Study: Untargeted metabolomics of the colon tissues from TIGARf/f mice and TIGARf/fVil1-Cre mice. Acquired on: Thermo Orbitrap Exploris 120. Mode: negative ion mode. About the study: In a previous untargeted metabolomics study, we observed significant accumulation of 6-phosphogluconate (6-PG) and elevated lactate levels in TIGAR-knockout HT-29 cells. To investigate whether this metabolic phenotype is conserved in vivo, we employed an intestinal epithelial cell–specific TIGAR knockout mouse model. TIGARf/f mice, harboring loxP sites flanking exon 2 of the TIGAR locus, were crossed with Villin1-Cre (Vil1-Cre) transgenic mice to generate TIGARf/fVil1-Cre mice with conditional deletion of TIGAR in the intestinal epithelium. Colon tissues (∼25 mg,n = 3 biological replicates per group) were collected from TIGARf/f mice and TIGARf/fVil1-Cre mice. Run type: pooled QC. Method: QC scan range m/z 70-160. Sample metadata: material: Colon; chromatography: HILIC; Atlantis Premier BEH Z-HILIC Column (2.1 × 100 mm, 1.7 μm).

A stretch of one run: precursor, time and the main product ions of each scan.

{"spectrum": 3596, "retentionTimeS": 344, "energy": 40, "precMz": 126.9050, "ms2": [[52.2096, 2], [53.4716, 2], [66.4199, 2], [71.5598, 2], [72.7830, 2], [90.5188, 2], [92.1821, 2], [120.2443, 2], [126.9052, 100]]}

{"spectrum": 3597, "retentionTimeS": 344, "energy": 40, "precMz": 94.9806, "ms2": [[52.0763, 12], [76.9701, 100], [94.9807, 88]]}

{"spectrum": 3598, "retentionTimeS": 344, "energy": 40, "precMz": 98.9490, "ms2": [[56.9092, 4], [59.0139, 32], [98.9492, 100]]}

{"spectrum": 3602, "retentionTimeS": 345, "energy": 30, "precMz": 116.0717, "ms2": [[99.9262, 36], [116.0721, 100]]}

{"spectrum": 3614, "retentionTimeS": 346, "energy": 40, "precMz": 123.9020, "ms2": [[62.6301, 10], [74.6313, 10], [79.9575, 13], [82.8460, 9], [112.8361, 9], [121.6156, 9], [123.9023, 100]]}

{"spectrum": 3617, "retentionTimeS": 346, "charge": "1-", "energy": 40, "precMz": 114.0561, "ms2": [[59.4108, 20], [65.8227, 16], [67.2602, 16], [114.0558, 100]]}

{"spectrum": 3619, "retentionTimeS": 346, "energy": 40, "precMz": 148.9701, "ms2": [[61.9885, 100], [63.9927, 91], [66.0101, 26], [93.0210, 16], [109.9101, 19], [134.0237, 28]]}

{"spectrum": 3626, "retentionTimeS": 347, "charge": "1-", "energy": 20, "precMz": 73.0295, "ms2": [[52.7855, 100]]}

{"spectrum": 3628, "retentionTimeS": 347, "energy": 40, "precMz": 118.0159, "ms2": [[64.0070, 5], [66.0101, 9], [90.0102, 33], [100.9265, 22], [118.0161, 100]]}

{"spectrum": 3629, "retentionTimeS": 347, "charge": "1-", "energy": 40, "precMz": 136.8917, "ms2": [[66.0100, 6], [72.9349, 5], [93.0348, 5], [99.9265, 6], [136.8919, 100]]}

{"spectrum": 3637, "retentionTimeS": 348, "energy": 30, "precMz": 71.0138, "ms2": [[71.0140, 100]]}

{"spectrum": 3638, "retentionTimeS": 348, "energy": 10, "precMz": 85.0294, "ms2": [[57.9937, 56], [85.0294, 100]]}
